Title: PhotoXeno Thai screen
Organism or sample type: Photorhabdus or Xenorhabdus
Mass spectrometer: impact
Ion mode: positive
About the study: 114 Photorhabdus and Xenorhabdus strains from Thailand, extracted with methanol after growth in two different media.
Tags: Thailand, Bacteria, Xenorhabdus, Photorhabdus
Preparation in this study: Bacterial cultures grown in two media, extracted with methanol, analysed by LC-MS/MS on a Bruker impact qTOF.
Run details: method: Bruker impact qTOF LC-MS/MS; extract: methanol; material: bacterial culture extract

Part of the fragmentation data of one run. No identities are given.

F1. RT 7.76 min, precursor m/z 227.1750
95.0848;32|97.9671;20|105.0679;29|109.0978;21|114.9658;16|125.0704;100|131.0003;22|132.0685;16|138.9619;16|141.9376;19|146.1179;18|151.0211;19|154.1558;19|181.0971;69|190.9999;42|192.0049;19|192.9961;26|207.0319;32|208.0315;28|209.0127;31|209.0795;16|211.0128;22

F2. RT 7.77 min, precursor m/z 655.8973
142.0856;3|196.1331;5|199.1440;6|312.2279;100|313.2312;12|425.3120;51|426.3152;8|538.3959;16|539.3993;3

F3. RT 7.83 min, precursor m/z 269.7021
97.9661;13|104.0552;15|107.9551;15|114.0907;100|115.0884;14|129.1006;56|130.0638;16|133.8292;39|133.9678;15|141.9961;13|142.0869;18|143.1214;52|144.0627;13|169.1176;14|171.1479;38|185.1633;44|193.0982;23|196.1328;27|213.1580;17|225.1381;33|245.8396;13|257.1961;22

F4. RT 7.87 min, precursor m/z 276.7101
100.0733;4|105.0692;5|114.0903;61|128.0696;5|129.1021;4|142.0862;13|150.1290;100|154.1212;4|164.1282;4|182.1179;14|185.1647;65|186.1686;9|192.0938;5|196.1334;36|213.1600;52|214.1624;7|220.0892;13|220.1669;12

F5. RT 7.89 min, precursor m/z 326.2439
100.0744;39|105.0693;4|114.0902;39|128.0704;4|129.1006;6|142.0847;9|185.1653;100|186.1679;12|196.1335;6|213.1598;33|214.1638;8

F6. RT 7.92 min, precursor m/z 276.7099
100.0750;5|105.0681;4|114.0900;65|115.0922;7|129.1025;4|142.0861;12|150.1293;100|154.1226;5|164.1279;3|182.1174;11|185.1652;59|186.1671;5|192.0927;5|196.1331;39|197.1364;3|206.1715;4|213.1602;58|214.1616;10|220.0882;13|220.1671;18

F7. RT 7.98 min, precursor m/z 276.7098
95.0835;7|100.0747;11|103.0527;8|105.0696;12|114.0908;65|120.0785;8|129.1011;11|142.0861;13|150.1290;100|154.1206;10|181.1015;11|182.1184;9|185.1655;58|192.0934;10|196.1329;27|197.1364;9|203.0879;7|205.1028;7|206.1690;7|213.1596;62|214.1637;15|220.0883;41

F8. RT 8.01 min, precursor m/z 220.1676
105.0327;5|105.0693;12|107.0468;9|108.0171;5|114.0905;10|122.0968;11|142.0353;7|142.0847;5|149.0221;100|149.0843;7|149.9745;6|150.0246;15|151.0405;6|154.1222;11|174.9942;8|179.0847;7|181.0390;5|192.0895;11|193.0993;10|207.0378;5|207.1620;8|217.1014;6

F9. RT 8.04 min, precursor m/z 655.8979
116.0702;10|129.1007;15|187.1080;15|211.1073;10|213.1599;11|258.1447;10|298.2126;11|300.1915;13|312.2278;100|313.2329;18|326.2448;11|328.1858;52|328.2230;11|329.1798;25|356.2185;16|425.3114;87|426.3134;20|441.2686;40|442.2668;18|455.2859;17|538.3954;31|655.8928;10

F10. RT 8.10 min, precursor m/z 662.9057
142.0854;13|187.1072;24|199.1439;13|213.1609;12|225.1232;33|243.1338;43|271.1659;11|312.2282;100|313.2304;28|314.2093;21|326.2461;24|329.1824;66|342.2032;77|343.2054;18|370.2347;20|425.3143;43|442.2660;22|443.2633;11|455.2859;71|538.3995;26|539.4017;12|568.3737;17

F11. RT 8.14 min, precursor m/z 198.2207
98.0590;100|100.0738;26|105.0305;7|106.9904;15|116.9743;15|123.0953;6|124.1114;35|126.0456;6|135.0125;8|137.0674;10|141.1385;14|143.0512;5|151.1190;7|154.0732;51|155.0786;7|156.0777;6|165.0676;6|166.0726;7|167.1162;5|169.1353;12|170.1355;8|186.0806;5

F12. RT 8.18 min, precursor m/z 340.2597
100.1108;100|101.1140;4|105.0688;10|114.0904;14|128.1067;6|157.1375;20|185.1648;15|196.1335;10|199.1812;11|210.1487;11|213.1599;14|227.1759;12|235.1806;7|340.2591;28

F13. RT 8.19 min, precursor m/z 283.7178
95.0830;5|100.1108;100|101.1149;17|114.0904;26|128.1051;11|129.1016;12|142.0850;6|157.1378;61|182.1177;8|185.1639;17|191.0870;5|192.0919;20|196.1333;7|199.1793;23|204.0925;7|205.0996;7|210.1500;13|213.1591;25|220.0880;47|221.0921;9|227.1742;24|235.1113;12

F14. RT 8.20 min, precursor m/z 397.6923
100.1107;2|130.0644;15|185.1649;3|227.1768;2|262.1064;2|275.1126;3|277.7012;3|284.1143;6|318.1472;8|319.1373;4|327.1517;6|340.2581;7|341.1495;29|341.6511;8|342.1524;4|353.6826;2|375.6796;6|376.1760;2|376.6879;3|388.6885;6|389.1858;4|397.6911;100

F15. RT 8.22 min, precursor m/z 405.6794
114.0901;40|129.1007;45|130.0646;99|132.1011;33|144.0793;48|161.1047;26|171.1490;44|196.1320;44|199.1453;29|213.1592;76|269.7014;70|270.2041;24|274.1939;45|304.1207;76|312.2261;40|313.2321;26|326.1337;81|326.2449;53|338.0575;27|340.2578;33|382.6766;32|405.6795;100

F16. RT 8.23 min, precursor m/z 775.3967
142.0858;5|185.1650;7|196.1332;11|213.1599;14|312.2280;18|326.2437;64|327.2472;12|425.3120;100|426.3157;26|427.3172;4|439.3278;8|538.3958;69|539.3990;21|540.4022;4|651.4792;29|652.4832;10|772.5655;3

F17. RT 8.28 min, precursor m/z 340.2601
100.1107;100|101.1139;5|105.0686;14|114.0902;30|122.0950;3|142.0857;4|150.1290;20|157.1369;6|182.1169;4|185.1649;19|196.1333;15|199.1800;6|210.1482;11|213.1595;17|227.1751;7|235.1807;5|240.2317;5|326.2437;28|327.2465;4|340.2598;9

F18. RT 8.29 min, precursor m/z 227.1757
97.9672;17|116.9728;16|125.0693;30|127.0159;17|128.9529;19|145.0050;17|145.9295;22|146.1169;20|150.1272;17|154.1560;22|157.1349;25|163.9396;22|163.9557;17|169.0783;51|171.0595;17|181.0972;82|182.1004;27|206.0845;48|207.0926;71|208.0918;22|224.1295;37|225.1011;100

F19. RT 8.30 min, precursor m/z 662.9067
129.1012;25|187.1081;39|200.1280;13|239.1389;16|256.1659;13|257.1506;15|258.1457;12|328.2238;34|329.1821;77|329.2261;12|330.1844;14|356.2185;100|357.2187;20|370.2337;17|442.2667;17|455.2863;59|456.2899;16|469.3019;26|563.3481;10|568.3705;17|656.4003;10|662.9011;10

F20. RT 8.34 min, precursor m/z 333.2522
95.0832;10|97.0630;7|107.0829;8|109.0997;10|114.0903;15|115.0878;7|122.0977;6|123.1146;9|127.1115;9|129.1007;10|142.0850;20|150.1288;44|185.1643;25|196.1342;36|213.1605;40|220.1682;70|227.1774;8|255.1745;6|276.7092;15|277.2155;7|326.2438;100|327.2480;16

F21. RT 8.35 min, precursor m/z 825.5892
142.0857;4|185.1649;4|196.1332;18|213.1596;13|326.2439;100|327.2472;17|439.3279;49|440.3310;13|552.4117;20|553.4151;7|665.4955;7|666.4970;3

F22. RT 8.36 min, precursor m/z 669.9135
159.0920;11|187.1078;16|196.1337;8|213.1598;9|253.1547;27|271.1662;18|288.1345;13|326.2438;100|327.2475;13|329.1820;31|342.2386;11|356.2179;8|370.2339;45|371.2369;8|388.1641;9|439.3279;54|440.3308;12|442.2661;9|469.3026;34|470.3049;11|552.4138;14|582.3819;9

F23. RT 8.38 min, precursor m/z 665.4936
129.1010;21|143.0808;21|143.1168;20|182.1176;24|187.1077;61|196.1345;12|239.1375;13|253.1545;100|271.1657;34|298.1758;17|328.2195;12|329.1819;82|330.1846;14|342.2375;26|356.2187;30|370.2335;64|384.2500;12|442.2645;23|443.2700;13|469.3047;28|470.3052;11|483.3176;11

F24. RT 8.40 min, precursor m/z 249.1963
98.0575;12|98.0677;10|100.1091;8|103.0519;22|105.0693;100|106.0702;12|112.0213;12|115.9593;24|117.0489;7|127.1093;8|131.0008;8|132.0437;9|133.9776;8|144.0460;8|146.0209;6|154.0726;20|158.0485;7|160.0513;9|173.0293;6|185.9238;7|193.0921;6|208.0822;8

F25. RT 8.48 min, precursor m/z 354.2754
100.1107;100|101.1138;7|105.0689;6|114.0904;10|128.1068;4|129.1013;13|157.1373;11|185.1644;6|199.1797;4|210.1490;6|213.1591;5|340.2602;13|354.2754;3

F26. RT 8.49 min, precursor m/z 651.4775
116.0677;19|124.1106;26|129.1017;21|159.0912;100|170.0606;18|212.2363;21|242.1317;12|257.1266;13|283.1630;32|285.1238;60|302.1499;64|326.1878;33|329.1799;12|345.1726;22|354.1807;48|373.1623;33|482.2777;12|540.2592;16|627.3285;12|648.3480;29|648.3943;14|649.3604;14

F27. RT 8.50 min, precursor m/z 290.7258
95.0829;14|96.0896;9|100.1100;100|101.1126;9|105.0683;30|106.0834;13|109.0999;12|111.0546;9|114.0901;28|118.0633;10|123.1148;13|128.1065;25|129.1023;25|130.0636;13|144.0430;13|157.1384;17|185.1702;9|198.0869;9|207.1479;11|208.0488;9|210.0750;11|288.2916;16

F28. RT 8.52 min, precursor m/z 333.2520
114.0905;34|142.0856;34|150.1288;30|164.1281;6|185.1645;20|196.1331;30|197.1379;4|213.1600;35|214.1629;4|220.1673;92|221.1701;4|227.1760;5|255.1701;6|276.7101;43|277.2111;18|277.7126;3|317.0745;16|318.0771;4|326.2438;100|327.2476;20|328.2505;4|333.2537;4

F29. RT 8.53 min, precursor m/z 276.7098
105.0687;24|114.0900;60|115.0533;16|122.0953;13|129.1011;20|142.0856;31|150.1284;97|162.0561;18|174.0560;16|182.1168;12|185.1648;74|186.1673;13|188.0857;11|192.0934;29|195.9124;14|196.1330;50|205.0995;23|213.1590;20|216.8959;11|220.0884;100|230.1171;15|257.1964;18

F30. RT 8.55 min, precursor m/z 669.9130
129.1016;30|187.1077;45|214.1441;12|253.1550;16|258.1452;12|326.2436;14|328.2227;20|329.1819;99|330.1863;12|342.2390;31|356.2179;52|357.2197;11|370.2336;80|371.2367;19|442.2657;29|469.3019;100|470.3041;28|555.3491;11|563.3484;12|582.3864;26|656.3967;22|669.9166;12

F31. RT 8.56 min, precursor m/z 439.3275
105.0679;8|114.0902;35|122.0950;17|129.1019;8|142.0854;17|150.1297;11|171.1489;7|185.1645;21|196.1326;60|197.1357;12|213.1604;29|214.1629;9|220.1662;38|221.1657;9|227.1761;12|276.7090;42|277.2103;9|312.2300;12|326.2441;100|327.2464;16|333.2525;7|439.3273;36

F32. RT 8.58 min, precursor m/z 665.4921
129.1013;61|143.0806;12|182.1177;12|187.1077;76|196.1333;17|214.1435;15|239.1389;25|253.1542;29|256.1660;12|258.1457;18|271.1654;16|298.1768;21|328.2233;21|329.1823;100|330.1854;13|342.2390;29|356.2182;44|370.2337;62|371.2371;11|442.2657;28|469.3011;51|656.3987;11

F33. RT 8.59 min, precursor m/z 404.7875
100.1111;34|114.0904;9|129.1014;12|142.0841;18|144.0637;12|185.1642;31|196.1327;22|213.1607;45|227.1739;27|257.1619;52|258.1659;10|287.7017;43|288.2039;17|292.6947;10|326.2445;100|327.2465;13|340.2612;35|344.2421;39|344.7484;20|345.2461;10|370.2499;11|404.7879;98

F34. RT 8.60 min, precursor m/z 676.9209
143.1174;17|187.1078;53|253.1547;38|267.1704;64|271.1655;29|285.1810;40|326.2439;33|329.1822;90|330.1852;17|342.2384;22|343.1979;31|356.2192;19|356.2540;28|370.2337;81|384.2491;100|385.2526;22|442.2658;30|469.3024;43|483.3174;94|484.3207;23|596.4013;24|676.9246;18

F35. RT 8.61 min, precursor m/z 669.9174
129.1017;34|187.1081;52|239.1388;13|253.1549;20|326.2439;61|328.2231;21|329.1822;82|330.1849;13|342.2396;26|356.2184;61|357.2212;13|370.2340;68|371.2371;18|439.3267;29|442.2655;33|469.3020;100|470.3038;25|563.3508;14|582.3851;29|656.3979;16|660.9122;13|669.9156;15

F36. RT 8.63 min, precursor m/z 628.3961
161.0914;29|171.1133;19|172.1330;20|232.1301;91|253.1558;69|267.1708;70|271.1661;34|285.1811;57|298.1759;34|316.1850;18|342.2382;35|345.2119;57|356.2170;18|356.2542;35|370.2339;83|384.2475;85|385.2515;26|483.3159;100|484.3209;36|521.8306;17|596.4008;27|625.4039;19

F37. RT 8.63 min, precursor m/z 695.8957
159.0909;4|196.1322;2|201.1225;3|227.1758;3|253.1549;3|326.2438;30|340.2592;20|370.2324;5|384.2491;8|453.3422;18|467.3597;3|483.3155;4|580.4448;8|673.8868;3|674.3845;4|676.8900;2|688.9037;2|689.4064;3|691.8971;8|692.3976;8|692.9003;4|695.8978;100

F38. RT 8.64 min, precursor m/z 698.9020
100.1105;5|210.1485;7|213.1596;9|227.1756;6|267.1707;4|326.2438;100|327.2482;15|340.2592;78|341.2625;14|354.2748;7|370.2337;5|453.3435;57|454.3468;15|467.3593;11|468.3627;4|580.4438;27|581.4440;7|695.8973;56|696.3986;49|696.8978;20|697.4000;6|698.9051;56

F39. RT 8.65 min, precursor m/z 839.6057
142.0859;4|185.1651;5|196.1333;18|210.1490;5|213.1598;11|227.1735;4|326.2437;100|327.2475;17|328.2509;3|340.2590;8|439.3279;48|440.3312;11|453.3441;4|552.4127;19|553.4156;6|566.4275;4|679.5108;8

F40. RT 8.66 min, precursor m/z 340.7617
100.1086;31|114.0905;86|116.0696;28|130.0645;100|130.0846;15|132.0779;12|143.0862;16|144.0793;20|145.0765;12|150.1304;29|151.0930;14|154.1185;12|156.0767;12|159.0913;22|174.0928;20|181.0760;14|185.1637;24|196.1345;35|213.1600;18|225.1048;12|292.1684;14|297.2928;12

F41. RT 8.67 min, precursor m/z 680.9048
143.1171;30|171.1126;24|182.1171;38|187.1080;94|196.1338;31|201.1241;30|253.1543;83|258.1459;22|267.1704;100|268.1738;17|271.1662;45|285.1814;44|298.1763;37|329.1820;97|342.2383;27|343.1979;42|356.2543;20|370.2340;76|371.2366;17|384.2499;73|442.2670;31|483.3180;61

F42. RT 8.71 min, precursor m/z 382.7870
114.0895;10|129.1022;7|130.0641;100|131.0681;9|142.0862;17|185.1650;15|196.1364;9|213.1610;15|220.1674;22|239.1185;6|249.0912;6|268.1315;8|276.7096;34|277.2123;9|321.1230;9|326.2437;44|327.2471;11|330.1316;11|364.1323;86|365.1367;7|373.1388;7|378.8079;5

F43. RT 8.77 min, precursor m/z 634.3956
116.0683;11|129.1007;29|214.1428;23|232.1270;18|246.1449;19|253.1550;18|258.1439;37|271.1670;13|298.1770;11|342.2377;20|356.2170;21|359.2274;13|364.1333;47|365.1323;13|370.2330;100|371.2295;26|372.1181;60|373.1361;19|469.3022;40|470.3062;18|483.3204;25|585.3598;11

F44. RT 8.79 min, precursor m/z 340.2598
100.1108;100|101.1133;5|105.0693;4|114.0906;35|128.1069;6|130.0635;6|142.0858;29|150.1288;25|157.1372;18|185.1653;16|196.1333;22|210.1479;14|211.1518;5|213.1588;23|220.1665;30|227.1753;69|228.1774;6|283.7182;45|284.2190;8|326.2431;62|327.2471;12|340.2592;43

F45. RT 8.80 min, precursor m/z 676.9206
129.1014;25|187.1078;29|214.1436;12|253.1544;22|258.1451;8|270.1812;7|271.1655;14|329.1820;66|330.1857;9|342.2384;33|370.2336;100|371.2369;20|442.2661;23|483.3173;72|484.3203;20|555.3504;7|570.3552;12|570.8577;7|596.4005;21|597.4039;7|656.3967;13|673.2810;8

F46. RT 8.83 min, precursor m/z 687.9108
129.1015;21|159.0914;10|187.1082;21|201.1235;28|214.1443;18|253.1547;22|271.1653;13|302.1498;20|342.2397;31|343.1975;45|343.2420;11|344.2009;9|370.2335;100|371.2365;22|388.1646;13|456.2824;15|483.3175;66|484.3211;20|577.3632;10|596.4015;18|670.4134;11|687.9119;36

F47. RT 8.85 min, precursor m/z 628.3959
129.1015;27|143.0809;11|161.0924;11|214.1441;20|215.1398;13|232.1301;89|233.1314;15|253.1550;22|270.1810;13|271.1662;21|298.1777;12|316.1852;10|342.2372;44|345.2108;39|370.2336;100|371.2354;20|483.3171;47|484.3192;20|521.8299;13|559.3452;17|596.4027;14|628.3942;10

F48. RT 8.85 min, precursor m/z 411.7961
100.1112;13|119.0846;14|129.1001;12|174.0545;8|185.1635;13|196.1330;40|199.1824;12|210.1482;10|213.1603;10|227.1724;14|257.1623;30|271.1763;21|287.6998;18|288.2034;10|294.7090;43|326.2441;46|327.2472;17|340.2646;14|351.2509;42|351.7518;9|352.2516;11|411.7957;100

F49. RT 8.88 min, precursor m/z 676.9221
129.1014;23|187.1078;33|214.1435;17|253.1544;21|258.1451;10|270.1812;8|271.1656;13|326.2437;14|329.1822;75|330.1854;12|342.2390;35|370.2336;100|371.2375;21|442.2659;23|443.2698;8|483.3171;75|484.3195;21|555.3489;9|570.3566;14|596.4016;19|656.3980;17|676.9232;10

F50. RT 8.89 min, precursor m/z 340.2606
100.1112;55|101.1146;8|114.0905;23|128.1061;6|129.1015;12|142.0849;25|150.1298;33|157.1368;9|185.1656;14|196.1331;26|210.1495;6|213.1601;28|220.1676;100|227.1752;13|240.2316;5|269.1898;5|276.7097;41|277.2115;17|283.7192;5|326.2439;86|327.2450;14|340.2587;11

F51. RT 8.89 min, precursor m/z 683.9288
143.1175;14|187.1075;30|196.1334;14|201.1234;29|214.1440;14|253.1546;16|267.1707;66|285.1808;37|329.1818;60|342.2383;21|343.1977;40|356.2544;22|370.2336;57|384.2492;100|385.2516;22|442.2662;19|456.2818;16|483.3176;44|484.3205;13|497.3326;47|577.3621;14|596.4004;13

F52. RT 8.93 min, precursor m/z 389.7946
95.0846;21|100.1107;14|114.0893;27|129.1013;42|130.0651;16|142.0848;26|149.0225;60|185.1655;40|196.1318;16|213.1603;13|220.1680;66|227.1770;16|235.1805;17|276.7125;67|326.2449;100|333.2509;50|340.2593;15|354.1368;11|372.7467;12|377.2610;11|386.1505;20|389.7920;15

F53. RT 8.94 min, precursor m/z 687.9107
143.1175;12|187.1076;29|196.1332;9|201.1232;11|214.1433;10|267.1700;66|268.1733;12|285.1810;44|298.1767;9|329.1818;57|330.1846;10|343.1979;16|356.2540;30|370.2335;9|384.2494;100|385.2520;25|442.2657;18|497.3332;63|498.3359;17|577.3649;10|610.4167;17|656.3972;10

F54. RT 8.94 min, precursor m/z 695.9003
143.1172;13|186.1479;13|187.1075;38|196.1327;14|201.1235;27|214.1432;17|267.1703;81|268.1734;15|285.1807;44|329.1827;16|343.1958;22|351.1646;12|356.2544;27|384.2489;100|385.2513;30|456.2798;9|483.3195;10|497.3332;44|498.3340;18|552.8376;11|588.3546;11|588.8575;14

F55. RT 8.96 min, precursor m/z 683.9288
143.1170;11|187.1078;31|214.1437;7|267.1703;58|268.1740;9|285.1809;35|298.1761;7|329.1819;61|330.1856;8|356.2537;28|370.2334;8|384.2494;100|385.2520;24|442.2674;19|497.3330;61|498.3356;19|577.3629;11|577.8657;9|610.4162;20|611.4199;7|656.3975;10|683.9297;12

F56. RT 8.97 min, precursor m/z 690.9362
143.1169;10|187.1069;12|196.1336;7|201.1229;29|214.1442;10|267.1702;58|285.1807;40|326.2435;8|329.1842;7|343.1979;47|344.2001;8|356.2538;27|384.2486;100|385.2516;19|456.2797;19|483.3171;8|497.3332;59|498.3345;16|584.3714;12|588.3558;9|610.4158;18|690.9414;11

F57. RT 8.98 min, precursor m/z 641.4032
116.0692;11|129.1007;27|143.0801;18|186.1489;11|187.1076;9|214.1437;20|253.1540;27|258.1447;73|259.1476;10|270.1816;10|271.1670;14|298.1780;15|342.2384;34|343.2414;10|370.2339;100|371.2320;48|372.2331;8|483.3176;65|484.3167;18|534.8375;11|585.3589;18|596.4015;17

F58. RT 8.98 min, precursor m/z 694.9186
143.1166;11|187.1070;22|201.1235;27|214.1445;14|267.1702;75|268.1731;11|272.1603;11|285.1807;46|329.1821;13|343.1978;39|344.2001;12|356.2542;31|357.2567;11|384.2496;100|385.2527;30|456.2796;13|483.3174;11|497.3323;63|498.3354;24|610.4177;19|690.9391;10|694.9191;54

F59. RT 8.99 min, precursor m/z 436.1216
95.0840;6|100.1096;12|105.0310;6|107.0845;9|112.0203;7|114.0906;5|116.0704;7|119.0854;23|120.0861;9|126.0360;100|127.0443;78|128.0452;6|129.0419;7|129.1021;12|135.0806;13|191.0839;6|209.1651;6|259.0908;6|303.1207;54|388.7339;5|392.1314;7|436.1223;27

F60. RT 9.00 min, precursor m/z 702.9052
130.0846;9|143.1183;5|159.0914;32|219.1141;6|267.1694;7|285.1777;8|299.1391;19|316.1654;40|317.1699;8|331.1670;19|343.1962;5|360.1696;12|373.1634;11|384.2490;15|388.1645;35|389.1685;8|437.1938;8|497.3325;9|546.2512;5|574.2405;15|675.3293;7|702.9073;100
